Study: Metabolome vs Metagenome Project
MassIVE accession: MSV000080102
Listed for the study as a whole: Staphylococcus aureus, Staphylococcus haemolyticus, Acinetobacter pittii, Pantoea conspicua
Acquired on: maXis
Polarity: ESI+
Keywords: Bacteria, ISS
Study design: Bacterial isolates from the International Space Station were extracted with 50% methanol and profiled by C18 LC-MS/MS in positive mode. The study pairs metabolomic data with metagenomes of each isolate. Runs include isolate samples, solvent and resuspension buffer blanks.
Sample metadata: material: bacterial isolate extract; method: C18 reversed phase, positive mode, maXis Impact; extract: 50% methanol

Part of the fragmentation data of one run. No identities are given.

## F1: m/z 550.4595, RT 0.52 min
{550.4617, 100} {423.0604, 47} {195.0167, 42} {129.0620, 38} {140.0254, 38}
{211.0419, 37} {155.9915, 33} {378.0102, 29} {120.0422, 27} {235.0370, 26}
{286.9764, 26} {187.0529, 25} {253.0369, 25} {198.9306, 24} {209.9895, 24}
{320.0733, 22} {155.0337, 22} {229.0497, 22}

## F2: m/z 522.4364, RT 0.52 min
{181.0416, 100} {120.0078, 68} {209.0291, 64} {120.0446, 28} {148.0161, 27}
{138.0121, 27} {102.0237, 23} {130.0098, 22} {356.0400, 18} {162.0267, 17}
{168.0146, 17} {141.0560, 14} {245.0397, 13} {226.0483, 13} {182.0445, 12}
{86.0712, 12} {149.0262, 11} {166.0347, 11}

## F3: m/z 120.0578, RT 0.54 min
{103.0328, 100} {91.0360, 47} {118.0625, 38} {102.0260, 26} {120.0563, 20}
{77.0227, 20} {118.0410, 19} {104.0343, 13} {92.0389, 11} {117.0346, 6}
{93.0383, 5} {93.0546, 5} {70.9327, 4} {53.9544, 4} {117.0573, 4}
{92.9136, 3} {48.0402, 3} {86.9446, 3}

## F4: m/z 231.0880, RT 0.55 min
{84.0638, 100} {126.0657, 64} {130.0597, 20} {129.0752, 16} {127.0693, 10}
{85.0660, 7} {189.0840, 7} {118.0613, 6} {112.0522, 5} {175.0765, 4}
{144.0411, 4} {116.0467, 3} {185.0316, 3} {147.0856, 3} {139.0608, 3}
{110.0481, 3} {142.9791, 3} {144.1061, 3}

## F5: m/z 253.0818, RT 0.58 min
{195.0861, 100} {118.0690, 41} {136.0431, 39} {98.0472, 39} {137.0877, 31}
{165.0771, 28} {84.0686, 27} {120.0643, 27} {211.0735, 25} {125.0539, 24}
{110.0541, 23} {194.0999, 22} {193.0657, 19} {175.0994, 16} {167.0960, 15}
{178.0375, 15} {121.0594, 15} {192.1132, 15}

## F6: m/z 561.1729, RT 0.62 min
{561.1721, 100} {340.0898, 57} {489.1537, 22} {244.0717, 18} {250.0606, 17}
{125.0168, 10} {341.0931, 10} {148.0329, 7} {543.1606, 7} {490.1543, 6}
{226.0615, 6} {471.1440, 5} {268.0708, 5} {460.1263, 4} {126.0516, 3}
{113.0167, 3} {168.0605, 3} {251.0629, 2}

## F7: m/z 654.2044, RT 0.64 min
{120.0404, 100} {241.0740, 33} {343.1017, 17} {517.1606, 15} {168.0601, 14}
{259.0846, 12} {196.0543, 12} {472.1406, 11} {214.0647, 10} {277.0941, 9}
{148.0558, 8} {121.0430, 8} {388.1218, 7} {325.0936, 7} {213.0798, 6}
{454.1306, 6} {118.0820, 6} {297.0998, 5}

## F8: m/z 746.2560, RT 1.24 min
{482.1725, 100} {250.0672, 54} {321.1044, 47} {304.0770, 38} {404.1417, 31}
{616.1934, 29} {411.1375, 29} {302.1317, 25} {278.0617, 24} {483.1737, 23}
{147.0586, 23} {451.1676, 20} {484.1678, 19} {277.1203, 18} {464.1600, 18}
{126.0543, 17} {149.0733, 15} {594.2241, 14}

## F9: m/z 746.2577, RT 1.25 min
{482.1719, 100} {321.1055, 44} {250.0664, 37} {616.1941, 33} {147.0582, 30}
{304.0782, 27} {411.1339, 25} {483.1761, 22} {612.2316, 21} {404.1401, 20}
{149.0751, 20} {278.0656, 20} {594.2278, 19} {277.1223, 18} {181.0455, 17}
{484.1665, 15} {451.1636, 15} {138.0531, 13}

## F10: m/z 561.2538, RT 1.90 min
{249.0748, 100} {405.1653, 86} {231.0639, 52} {362.1556, 46} {387.1555, 39}
{213.0527, 38} {344.1484, 35} {147.0684, 28} {169.0960, 28} {203.0782, 23}
{169.0614, 22} {388.1452, 22} {155.0784, 22} {130.1003, 22} {145.0575, 22}
{363.1702, 21} {204.0635, 21} {181.0990, 20}

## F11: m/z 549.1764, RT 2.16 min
{138.0547, 100} {126.0548, 75} {168.0648, 66} {242.0333, 49} {374.0766, 41}
{318.1193, 36} {169.0682, 30} {284.0441, 30} {260.0437, 27} {266.0339, 25}
{228.0857, 23} {186.0742, 21} {224.0216, 20} {158.0104, 19} {129.1036, 19}
{187.0707, 19} {210.0730, 17} {272.0432, 16}

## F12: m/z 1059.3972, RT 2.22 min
{318.1182, 100} {228.0862, 40} {521.1968, 28} {168.0671, 28} {319.1214, 18}
{126.0545, 14} {138.0555, 13} {210.0775, 12} {336.1280, 11} {522.1984, 7}
{320.1211, 7} {838.3106, 7} {108.0455, 5} {204.0874, 4} {169.0690, 3}
{186.0781, 3} {229.0909, 3} {127.0604, 3}

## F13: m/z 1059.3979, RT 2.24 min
{318.1178, 100} {168.0655, 28} {521.1967, 24} {228.0863, 23} {126.0550, 23}
{210.0765, 14} {319.1230, 12} {838.3069, 8} {336.1289, 8} {522.2010, 6}
{138.0558, 6} {186.0778, 4} {211.0806, 4} {320.1282, 4} {150.0520, 4}
{229.0881, 4} {169.0677, 3} {337.1347, 3}

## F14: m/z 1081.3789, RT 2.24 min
{1081.3804, 100} {860.2931, 22} {543.1789, 20} {318.1190, 20} {544.1803, 12}
{561.1951, 11} {861.2879, 11} {770.2568, 10} {228.0870, 7} {521.1983, 5}
{562.1960, 5} {545.1761, 5} {319.1228, 5} {764.2720, 5} {168.0626, 4}
{559.1385, 4} {947.3998, 4} {186.0765, 4}

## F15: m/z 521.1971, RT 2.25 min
{84.0810, 100} {129.1017, 87} {120.0785, 74} {141.1013, 72} {153.1020, 64}
{171.0767, 59} {178.0730, 57} {127.0865, 53} {226.1199, 50} {476.2553, 44}
{120.0435, 43} {139.0889, 43} {257.1036, 43} {242.1140, 42} {168.0683, 41}
{149.0696, 40} {143.0786, 40} {138.0555, 39}

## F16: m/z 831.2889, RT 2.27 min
{178.0727, 100} {297.1093, 40} {295.0944, 19} {120.0442, 18} {654.2227, 18}
{517.1743, 17} {179.0742, 11} {298.1115, 9} {831.2830, 9} {472.1545, 9}
{655.2212, 6} {343.1118, 6} {636.2101, 6} {168.0659, 5} {388.1352, 5}
{296.0974, 5} {241.0817, 4} {318.1201, 4}

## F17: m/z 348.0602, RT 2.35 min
{136.0588, 100} {178.0685, 52} {129.0976, 37} {120.0426, 34} {295.0855, 32}
{84.0781, 27} {148.0504, 25} {176.0513, 23} {120.0779, 22} {187.0793, 19}
{158.0432, 18} {115.0822, 17} {158.0898, 16} {110.0653, 16} {146.0570, 15}
{237.1176, 15} {127.0809, 15} {112.0358, 15}

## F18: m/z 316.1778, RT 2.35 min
{129.0985, 100} {240.1272, 28} {84.0777, 25} {130.0998, 16} {102.0516, 15}
{130.0459, 15} {84.0418, 13} {139.0813, 12} {152.1389, 11} {120.0784, 11}
{159.1075, 10} {148.0560, 10} {102.0870, 9} {222.1210, 8} {110.0674, 8}
{224.1688, 7} {197.1598, 7} {86.0939, 7}

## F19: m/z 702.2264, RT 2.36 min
{178.0671, 100} {297.1003, 42} {295.0852, 33} {120.0408, 22} {136.0577, 17}
{298.0994, 14} {179.0696, 10} {250.0858, 9} {318.1132, 9} {388.1213, 8}
{126.0510, 8} {168.0605, 7} {214.0662, 7} {296.0870, 6} {348.0546, 6}
{217.0740, 6} {129.0986, 6} {259.0821, 6}

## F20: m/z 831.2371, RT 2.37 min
{178.0613, 100} {297.0909, 31} {120.0365, 20} {654.1830, 19} {295.0748, 17}
{517.1430, 11} {179.0623, 9} {472.1274, 6} {241.0668, 5} {343.0916, 4}
{298.0936, 4} {518.1441, 4} {831.2377, 4} {655.1858, 4} {636.1752, 4}
{259.0759, 4} {296.0781, 3} {388.1077, 3}

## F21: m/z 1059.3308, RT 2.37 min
{318.0986, 100} {521.1641, 31} {168.0555, 28} {228.0730, 21} {126.0464, 18}
{319.1004, 14} {336.1084, 10} {210.0632, 9} {138.0467, 7} {522.1686, 6}
{186.0629, 5} {838.2556, 5} {229.0750, 4} {150.0444, 4} {108.0357, 4}
{204.0735, 4} {320.1038, 3} {178.0635, 2}

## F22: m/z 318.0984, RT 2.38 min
{129.0939, 100} {84.0754, 35} {240.1194, 25} {222.1107, 24} {102.0472, 15}
{130.0414, 14} {159.1042, 14} {141.0958, 14} {86.0916, 13} {84.0383, 13}
{152.1339, 12} {95.0543, 12} {308.1769, 11} {148.0481, 10} {197.1528, 10}
{130.0942, 10} {110.0624, 9} {120.0748, 8}

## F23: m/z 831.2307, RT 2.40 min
{178.0600, 100} {297.0880, 30} {654.1779, 14} {120.0359, 13} {517.1400, 10}
{295.0721, 9} {179.0622, 9} {472.1212, 6} {343.0879, 6} {298.0901, 5}
{655.1814, 5} {241.0645, 4} {636.1702, 4} {831.2266, 3} {518.1412, 3}
{259.0742, 2} {406.1142, 2} {388.1066, 2}

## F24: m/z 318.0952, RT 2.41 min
{129.0927, 100} {84.0750, 30} {130.0399, 29} {240.1176, 28} {86.0898, 23}
{139.0758, 18} {120.0734, 17} {152.1319, 17} {197.1471, 17} {121.0550, 15}
{84.0372, 14} {173.1174, 14} {178.0593, 12} {222.1048, 12} {148.0517, 11}
{110.0638, 11} {309.1589, 11} {130.0788, 10}

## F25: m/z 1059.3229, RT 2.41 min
{318.0958, 100} {168.0535, 34} {521.1589, 24} {228.0711, 19} {126.0454, 16}
{319.0972, 13} {210.0620, 11} {336.1043, 9} {138.0460, 8} {838.2452, 7}
{320.0999, 5} {186.0650, 4} {204.0739, 4} {178.0592, 4} {522.1666, 3}
{150.0449, 3} {108.0359, 3} {169.0551, 3}

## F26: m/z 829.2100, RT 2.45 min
{295.0716, 100} {296.0744, 16} {178.0590, 11} {517.1362, 10} {829.2075, 8}
{120.0350, 6} {343.0875, 5} {297.0851, 5} {241.0640, 4} {259.0737, 4}
{168.0532, 4} {277.0837, 4} {138.0450, 4} {472.1166, 3} {126.0454, 3}
{276.0898, 3} {654.1744, 3} {518.1403, 2}

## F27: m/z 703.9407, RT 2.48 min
{173.1136, 100} {262.0822, 44} {148.0488, 31} {129.0910, 31} {201.1069, 28}
{203.0509, 27} {127.0743, 25} {226.1010, 23} {245.0560, 22} {138.0436, 20}
{155.0672, 20} {171.0623, 19} {244.0753, 19} {126.0435, 18} {102.0466, 17}
{101.0622, 16} {130.0381, 16} {244.1134, 16}

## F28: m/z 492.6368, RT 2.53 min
{299.0945, 100} {166.0553, 23} {300.0955, 19} {152.0554, 19} {130.0359, 15}
{168.0480, 14} {148.0452, 11} {214.0486, 11} {134.0464, 10} {277.0743, 9}
{317.1041, 8} {120.0686, 8} {196.0403, 8} {120.0316, 8} {102.0445, 7}
{180.0696, 6} {129.0883, 6} {245.0888, 6}

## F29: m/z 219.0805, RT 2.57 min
{120.0619, 100} {103.0377, 34} {91.0407, 27} {146.0760, 27} {113.0179, 26}
{121.0667, 21} {102.0302, 18} {105.0532, 14} {122.0713, 14} {96.0273, 13}
{177.0194, 11} {128.0387, 11} {156.0588, 11} {131.0531, 10} {117.0426, 10}
{129.0539, 10} {112.0556, 9} {104.9421, 8}

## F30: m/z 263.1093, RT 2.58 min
{120.0668, 100} {159.0159, 25} {195.0322, 23} {103.0429, 21} {84.0697, 19}
{116.0573, 14} {121.0696, 12} {247.0838, 12} {151.9882, 12} {130.0486, 11}
{146.0434, 11} {129.0880, 11} {161.0473, 10} {110.0798, 10} {107.0373, 10}
{183.0950, 10} {177.0231, 10} {191.0587, 10}
